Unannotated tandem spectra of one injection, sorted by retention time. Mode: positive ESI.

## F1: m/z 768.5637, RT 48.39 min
mz,intensity
183.9871,92
185.0507,6
269.2378,3
310.3081,9
341.3044,5
361.2692,44
408.3087,7
500.4172,7
502.3406,3
626.7850,4
627.6309,100
644.5949,4
709.7454,3
750.6752,20

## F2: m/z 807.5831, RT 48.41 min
mz,intensity
184.0336,100
185.0014,12
186.1058,4
540.4633,6
577.6505,6
578.6901,3
623.6488,10
667.6832,18
748.7397,2
749.7808,5
789.6827,2
790.8231,9

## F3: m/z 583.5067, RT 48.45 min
mz,intensity
201.1409,8
203.1603,8
267.2255,10
269.2339,22
271.2903,6
277.3050,8
279.3026,100
285.2333,22
287.2789,7
425.5116,10
491.5727,27
509.5860,16
547.6255,10
565.6513,56

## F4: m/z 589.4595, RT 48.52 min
mz,intensity
135.0971,5
251.1754,6
263.2914,11
273.2518,4
319.3621,24
333.3650,7
393.0884,5
515.6591,5
530.8815,12
531.5226,100
538.3245,6
570.8195,20
571.5450,41
572.3679,10

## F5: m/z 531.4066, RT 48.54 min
mz,intensity
111.0625,7
167.1628,4
185.1677,3
273.2408,40
291.2464,28
345.3069,100
513.4865,40

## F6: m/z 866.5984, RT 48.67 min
mz,intensity
258.1356,77
361.3060,5
569.5253,5
570.5611,17
577.7275,9
609.6631,100
626.3680,5
667.5893,8
683.5990,6
765.8268,27
808.7043,21
834.7535,6
847.9399,5
848.7926,37

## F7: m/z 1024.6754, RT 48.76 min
mz,intensity
264.3313,7
502.6982,10
520.6543,71
538.6852,14
682.7599,13
700.6067,4
844.7927,21
862.0106,3
862.9089,14
966.8323,3
1006.8283,100
1007.8657,6

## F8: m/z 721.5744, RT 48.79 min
mz,intensity
184.0184,100
185.0154,20
186.0177,5
702.6965,13
703.7014,9

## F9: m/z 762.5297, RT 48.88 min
mz,intensity
183.9976,15
577.6174,100
621.5684,35

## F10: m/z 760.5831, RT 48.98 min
mz,intensity
183.9794,98
184.9863,5
504.3738,7
522.3950,100
575.5864,4
619.5804,21
742.6703,8

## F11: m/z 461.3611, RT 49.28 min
mz,intensity
83.0788,5
85.0528,32
99.0350,37
113.1206,12
141.0832,68
149.0582,15
155.0782,74
289.2086,90
301.7029,3
303.1574,100
307.3001,27
321.2514,22

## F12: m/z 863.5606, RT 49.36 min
mz,intensity
94.9262,5
99.9122,5
111.8894,6
184.0728,100
185.0774,12
195.8985,5
283.2620,9
336.6803,5
390.0399,5
462.0344,5
488.6967,5
499.0372,5
601.1136,5
678.5544,15

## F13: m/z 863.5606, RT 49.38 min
mz,intensity
577.7386,3
579.4933,8
583.5123,9
603.6774,65
652.8676,8
677.8510,8
678.7443,100
679.7039,4
731.7565,14
732.7885,24
751.8762,5
803.7958,9
805.6757,4
845.7232,17

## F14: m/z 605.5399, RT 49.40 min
mz,intensity
263.1942,77
264.2393,67
265.2218,50
267.2673,44
268.2386,33
291.2502,32
292.3602,36
319.2924,86
320.2863,100
321.3181,39
347.3464,52
348.3643,65
530.5997,55
531.6218,33

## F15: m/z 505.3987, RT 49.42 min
mz,intensity
267.0900,7
273.8249,7
277.2961,7
334.8508,6
422.3870,6
446.4324,9
447.4786,15
448.4413,14
463.2617,20
484.5266,9
487.5494,100
488.6555,90
496.9796,35
497.7975,10

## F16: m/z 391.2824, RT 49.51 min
mz,intensity
71.0496,10
113.0611,26
148.9950,100
166.9965,23
261.1905,14
279.2635,84

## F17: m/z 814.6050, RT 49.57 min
mz,intensity
184.0398,12
544.5242,3
603.6958,4
627.6971,8
628.7454,13
629.7289,66
671.7178,8
672.7716,23
673.6755,100
674.4166,3
716.6262,16
756.7133,25
796.8068,3

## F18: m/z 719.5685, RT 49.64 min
mz,intensity
184.0054,100
595.5413,20
701.6292,15

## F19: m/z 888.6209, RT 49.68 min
mz,intensity
627.6990,9
628.6694,31
703.6884,17
756.7539,16
757.7250,100
830.7121,59
870.7549,5

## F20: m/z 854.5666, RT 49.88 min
mz,intensity
183.9789,100
526.4130,2
669.5656,3
670.6068,7
671.6593,20
756.6262,4
794.5763,37
795.5634,90
836.7093,2

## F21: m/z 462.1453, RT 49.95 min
mz,intensity
147.0650,5
149.0448,34
150.0435,8
167.0563,3
223.0645,3
224.0648,3
225.0412,3
226.0443,6
325.9813,3
341.0179,30
342.0179,100
359.0283,34
360.0288,97
430.0885,36

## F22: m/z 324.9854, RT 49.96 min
mz,intensity
81.0139,16
97.1273,27
199.1011,16
205.2473,36
211.2479,21
239.1918,23
251.2097,48
261.2931,21
264.2272,25
267.1868,24
279.2611,29
283.2887,22
306.3423,48
307.3507,100

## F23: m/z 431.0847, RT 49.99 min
mz,intensity
165.0318,10
166.0223,5
341.0802,19
342.0915,24
343.0598,100
359.0871,5
360.1884,7
361.0417,23
412.4079,3

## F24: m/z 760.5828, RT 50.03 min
mz,intensity
183.9655,100
184.9370,14
185.9874,11
619.6691,6
717.4998,3
742.6555,2

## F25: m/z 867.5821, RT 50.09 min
mz,intensity
184.1352,23
604.7657,21
623.5645,26
680.8656,25
681.8741,41
685.6048,100
756.9658,20
769.8456,29
779.9542,19
780.7897,18
808.7487,29
809.6517,29
831.8574,23
849.8783,45

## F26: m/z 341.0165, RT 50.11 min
mz,intensity
83.1186,4
85.0401,7
95.0044,16
123.1391,8
135.1431,3
137.1269,8
187.2189,3
247.2628,3
267.2621,13
281.3051,4
285.3557,41
325.0336,100
326.0522,14
327.0589,4

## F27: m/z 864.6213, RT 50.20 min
mz,intensity
183.9436,14
521.6971,4
523.7057,6
524.7372,3
654.7117,6
679.7134,12
680.6761,100
780.9075,3
805.7874,6
806.7808,15
807.7570,86
847.7300,33
848.9140,4
852.7817,3

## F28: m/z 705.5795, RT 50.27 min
mz,intensity
124.9997,3
184.0731,100
185.0767,26
186.0774,10

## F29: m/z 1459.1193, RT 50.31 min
mz,intensity
685.6934,2
703.7377,53
717.7297,3
756.7010,86
757.6702,3
770.7280,8
939.7697,100
940.7581,3

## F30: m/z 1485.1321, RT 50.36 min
mz,intensity
703.7280,46
704.7465,2
717.7467,3
780.7214,2
781.8734,6
782.7341,84
796.7662,8
965.7238,100

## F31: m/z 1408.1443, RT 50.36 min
mz,intensity
685.7733,3
686.7734,3
703.8301,86
704.7288,100
705.6890,20
717.7704,3
718.7795,4
886.8522,49
887.7939,70
888.7507,18

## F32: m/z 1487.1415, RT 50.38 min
mz,intensity
703.7420,30
704.7534,46
705.7202,22
718.7659,3
782.7643,45
783.7463,85
784.7128,51
796.7384,4
797.7346,9
798.7379,5
886.8442,2
965.8278,39
966.8085,100
967.7664,72

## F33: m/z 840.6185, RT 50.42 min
mz,intensity
184.0190,7
627.7863,4
653.7004,14
654.7083,21
655.6776,100
656.3534,4
699.7330,2
781.6573,2
782.6916,9

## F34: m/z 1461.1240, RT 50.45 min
mz,intensity
703.7264,38
704.7302,58
705.7592,25
718.7127,4
756.7070,52
757.7156,83
758.6998,55
770.7594,6
771.6969,8
772.7235,5
939.7212,42
940.7751,100
941.7416,77
1402.2074,3

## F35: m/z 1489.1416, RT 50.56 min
mz,intensity
98.9838,7
124.9995,14
184.0730,100
185.0768,20
186.0773,11

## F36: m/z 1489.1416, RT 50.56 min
mz,intensity
703.8044,20
704.7526,45
705.7412,45
706.7546,25
782.7756,14
783.7615,54
784.7658,82
785.7570,61
786.7709,27
965.9242,9
966.8625,41
967.8789,79
968.8313,100
969.8591,55

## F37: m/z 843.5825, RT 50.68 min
mz,intensity
184.2068,61
459.4360,22
505.3110,29
564.4432,24
572.4598,22
658.7986,29
661.7372,100
702.7613,27
783.9719,23
784.8073,37
785.7695,84
825.5494,52
826.8549,21
834.7926,23

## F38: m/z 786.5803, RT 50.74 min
mz,intensity
124.9997,8
184.0732,100
185.0768,32
186.0776,32
187.0811,6

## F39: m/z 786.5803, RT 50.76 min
mz,intensity
184.0191,100
184.9907,35
186.0106,28
187.0359,5
487.4471,3
666.6719,3
667.6099,3
726.6553,19
727.6193,15
767.7269,3
768.7134,3

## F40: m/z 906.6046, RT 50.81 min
mz,intensity
104.1068,29
184.0731,51
308.0041,32
308.0656,87
345.1572,8
386.4114,5
443.2542,10
461.5232,5
502.3293,100
504.3358,7
507.1682,6
599.4989,6
626.2630,10
846.4829,9

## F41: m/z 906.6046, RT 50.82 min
mz,intensity
235.2157,3
308.0051,35
502.4566,53
503.4429,6
504.5549,7
584.4803,4
599.7063,5
606.3779,3
625.5660,4
626.5030,34
627.5321,6
845.9844,3
846.7195,100
847.6972,10

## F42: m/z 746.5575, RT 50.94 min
mz,intensity
184.0336,100
185.0343,22
186.0311,5
621.6345,6
622.6406,10

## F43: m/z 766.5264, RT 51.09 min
mz,intensity
95.0852,3
146.9816,11
184.0730,100
185.0768,3
337.2737,8
338.2768,10
339.2797,7
561.4869,5
583.4692,18
623.5052,3
624.5060,5
625.5098,42
707.4609,9

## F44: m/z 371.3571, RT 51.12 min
mz,intensity
162.0788,42
190.1599,39
216.1551,40
230.1482,36
234.2280,40
243.2007,44
244.2211,100
245.2791,46
258.2352,61
259.2230,55
260.2485,66
274.2756,52
288.3015,58
289.2833,36

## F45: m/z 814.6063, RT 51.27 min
mz,intensity
184.0089,9
544.4214,2
627.6752,3
628.7573,12
629.6815,100
673.6489,22
716.5861,2
756.6629,11

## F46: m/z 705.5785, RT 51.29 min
mz,intensity
184.0730,100
185.0767,27
186.0774,12

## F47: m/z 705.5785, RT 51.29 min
mz,intensity
184.0321,100
185.0254,30
186.0664,10
687.7410,14

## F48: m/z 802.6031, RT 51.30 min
mz,intensity
183.9746,16
603.5986,16
617.6755,3
619.6194,3
647.7015,4
662.1890,2
743.5272,16
744.6439,100
759.5857,2
784.6899,6

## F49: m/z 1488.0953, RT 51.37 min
mz,intensity
706.6957,72
720.7105,10
744.7892,15
782.7644,100
783.8019,2
796.7346,12
889.8175,5
965.7904,6
1429.2328,6

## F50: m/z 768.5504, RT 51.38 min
mz,intensity
184.0249,100
184.8672,4
584.6066,7
585.6795,2
625.7003,2
626.8480,7
627.6666,33
707.7236,4
708.6230,31
709.6202,12
736.6422,9

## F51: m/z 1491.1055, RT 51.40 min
mz,intensity
706.7066,44
707.6659,82
708.6792,65
709.6955,21
721.7994,9
745.7253,11
746.7646,14
782.7273,41
783.7234,100
784.7275,88
785.7298,38
797.7628,13
798.7606,17
1432.2882,9

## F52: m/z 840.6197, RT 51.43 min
mz,intensity
184.0077,22
526.5179,3
544.4296,49
629.7347,2
653.7913,7
654.7507,23
655.6971,100
699.6587,2
780.7231,2
781.5721,3
782.7094,95
808.7134,20
822.7413,3

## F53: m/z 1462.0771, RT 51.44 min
mz,intensity
706.6948,85
707.4897,2
720.7246,11
756.7098,100
770.7285,13
889.7222,4
939.7655,6
1403.1846,5

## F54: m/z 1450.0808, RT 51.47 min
mz,intensity
706.6168,84
707.3446,2
720.6441,12
744.6542,100
745.6130,3
758.6661,12
889.6743,5
927.6915,6
928.7732,2
1391.0919,5

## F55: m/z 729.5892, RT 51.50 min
mz,intensity
184.0647,100
545.5895,3
546.6909,3
669.6476,17
670.6255,23
711.7449,14

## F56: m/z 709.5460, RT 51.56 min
mz,intensity
124.9997,3
184.0731,100
185.0767,34
186.0774,24
187.0810,2

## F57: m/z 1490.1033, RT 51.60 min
mz,intensity
706.6671,55
707.6603,75
708.6506,31
720.6877,7
721.6934,9
722.6724,4
782.6991,53
783.6875,100
784.6720,51
796.6913,8
797.7344,13
798.7362,7
966.8041,5
1431.1310,9

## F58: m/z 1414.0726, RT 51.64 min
mz,intensity
706.7239,91
707.6486,100
708.6323,18
720.6957,12
721.6912,14
722.6946,2
889.7319,5
890.7670,7
1354.1714,4

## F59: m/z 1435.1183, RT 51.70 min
mz,intensity
704.7397,2
706.6342,79
711.7087,2
720.6752,9
728.7782,5
729.7111,63
730.6710,3
743.6848,3
889.6718,100

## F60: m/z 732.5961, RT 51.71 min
mz,intensity
124.9996,3
184.0729,100
185.0766,21
186.0773,15

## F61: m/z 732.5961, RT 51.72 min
mz,intensity
184.0236,100
185.0213,31
186.0167,22
187.1045,2
714.7255,14

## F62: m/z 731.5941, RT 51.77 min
mz,intensity
184.0375,100
185.0323,29
186.0481,11
712.8768,2
713.7852,14

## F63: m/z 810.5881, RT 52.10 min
mz,intensity
124.9997,9
184.0731,100
185.0766,22
186.0775,11

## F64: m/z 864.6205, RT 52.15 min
mz,intensity
502.5355,3
679.6912,100
732.7563,9
733.7014,46
804.6321,3
806.7432,24

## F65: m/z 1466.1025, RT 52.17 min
mz,intensity
98.9839,4
124.9997,11
184.0731,100
185.0767,12
186.0774,2

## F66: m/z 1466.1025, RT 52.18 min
mz,intensity
732.6698,64
733.6580,100
734.6280,51
746.6592,8
747.6699,13
748.6523,7
915.7079,3
916.7227,5
917.7488,3
1407.1909,5

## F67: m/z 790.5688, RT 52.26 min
mz,intensity
184.0759,100
185.0049,3
504.4897,3
526.4752,12
605.7109,3
649.6841,23
650.6777,4

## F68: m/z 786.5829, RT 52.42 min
mz,intensity
124.9998,4
184.0732,100
185.0768,36
186.0776,34
187.0811,6

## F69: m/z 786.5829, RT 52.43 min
mz,intensity
184.0362,100
185.0249,37
186.0314,35
187.0313,6
727.6453,8

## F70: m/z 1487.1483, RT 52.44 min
mz,intensity
704.8339,4
705.7471,52
719.8501,3
729.8109,7
758.7251,11
782.7220,100
783.7339,4
796.7487,10
941.7623,14
965.7749,88
966.7621,5

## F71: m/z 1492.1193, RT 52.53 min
mz,intensity
732.6555,66
733.6613,98
734.6505,52
746.6790,10
747.6514,13
748.7662,6
758.6672,66
759.6595,100
760.6827,48
772.7239,7
773.7098,12
774.7811,7
942.7264,6
1433.1986,10

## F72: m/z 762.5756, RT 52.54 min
mz,intensity
98.9840,2
124.9997,8
127.0040,2
184.0730,100
185.0767,39
186.0775,41
187.0811,9

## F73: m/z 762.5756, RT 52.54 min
mz,intensity
184.0637,100
185.0839,48
186.0761,51
187.1226,15
188.1777,3
703.8806,2

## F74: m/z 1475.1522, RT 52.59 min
mz,intensity
717.7500,65
718.7908,50
731.7935,5
732.8340,4
758.7563,88
759.7437,86
772.8542,11
773.8401,11
861.8182,3
901.9539,3
940.9519,5
941.9042,94
942.8193,100
943.4314,5

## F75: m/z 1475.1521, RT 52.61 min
mz,intensity
699.6943,3
717.6653,58
731.7311,3
758.6730,89
772.6942,9
941.7085,100
942.3325,3

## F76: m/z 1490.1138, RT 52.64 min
mz,intensity
732.6281,86
746.6326,12
758.6494,100
772.6652,13
915.7173,5
941.7323,6
1431.1414,7

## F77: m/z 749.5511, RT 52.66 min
mz,intensity
183.9983,100
362.4314,11
363.2953,11
387.3860,3
388.4020,3
478.4210,3
502.5096,7
503.5086,2
608.6686,3
710.5472,2
731.6730,5

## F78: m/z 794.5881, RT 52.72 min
mz,intensity
183.9492,100
184.9576,11
185.9653,5
361.3491,4
502.5714,4
514.4443,5
526.4589,6
609.6434,3
651.7078,4
653.6732,19
666.5360,4
751.6471,7
758.8361,4
762.6863,89

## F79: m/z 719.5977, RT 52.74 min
mz,intensity
124.9999,2
184.0731,100
185.0768,27
186.0773,10

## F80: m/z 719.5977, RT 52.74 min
mz,intensity
184.0045,100
184.9477,28
185.9752,8
700.6937,6
701.7817,11

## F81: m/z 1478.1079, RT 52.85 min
mz,intensity
718.7379,2
720.6812,86
734.7091,13
758.6967,100
759.6635,4
760.7021,2
772.7156,13
903.7568,5
941.7675,7
942.8119,3
943.7867,3
1419.2859,5

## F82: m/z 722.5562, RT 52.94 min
mz,intensity
184.0280,100
184.9805,20
185.9934,3
359.3343,2
362.3284,2
364.3053,8
597.6360,19
598.6208,13
704.6872,3

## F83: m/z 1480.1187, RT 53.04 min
mz,intensity
720.6703,60
721.6722,83
722.6566,38
734.7250,7
735.6794,16
736.7344,6
758.7039,55
759.7040,100
760.7004,43
772.7331,8
773.6960,14
774.7085,9
942.8419,5
1421.2380,8

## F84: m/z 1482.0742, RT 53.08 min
mz,intensity
720.7336,25
721.7194,68
722.6418,100
723.6925,56
724.7413,20
736.8043,18
758.7072,24
759.6803,66
760.6791,84
761.6636,72
762.7405,27
774.6754,21
775.7974,14
1423.2240,15

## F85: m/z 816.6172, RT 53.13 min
mz,intensity
183.9958,47
502.4952,5
504.4524,3
526.5106,8
603.7380,3
605.6045,3
629.6714,5
630.7224,11
631.7109,100
675.6058,31
688.3372,4
718.6057,29
758.7608,7
798.8669,4

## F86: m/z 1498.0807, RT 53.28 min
mz,intensity
690.7153,67
704.7698,6
740.7004,33
754.6888,3
758.7397,37
772.7544,5
778.8230,2
807.4886,2
808.7716,100
822.8209,13
873.8206,3
991.8192,8
1439.3622,5

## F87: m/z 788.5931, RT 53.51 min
mz,intensity
124.9997,9
127.0040,2
184.0731,100
185.0768,36
186.0775,34
187.0809,6

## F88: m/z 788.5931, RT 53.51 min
mz,intensity
184.0542,100
185.0617,38
186.0268,28
187.0454,5

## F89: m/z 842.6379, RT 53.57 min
mz,intensity
183.9975,13
572.4959,3
655.7233,15
656.7275,17
657.7054,100
784.7056,12

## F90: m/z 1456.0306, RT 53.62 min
mz,intensity
313.2981,9
314.3846,2
575.6453,97
576.6443,50
599.6477,97
600.6672,47
716.6179,66
717.6681,27
739.4293,5
740.6754,100
741.6625,52

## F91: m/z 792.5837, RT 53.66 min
mz,intensity
184.0398,100
184.9608,17
481.4727,2
550.4550,5
551.4535,10
552.4595,2
606.6777,2
607.6940,2
649.6609,2
650.6826,17
651.6589,10

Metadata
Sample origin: Papio anubis
Acquired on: LTQ Orbitrap Velos (Thermo Scientific)
Material: fetal cardiac tissue
Data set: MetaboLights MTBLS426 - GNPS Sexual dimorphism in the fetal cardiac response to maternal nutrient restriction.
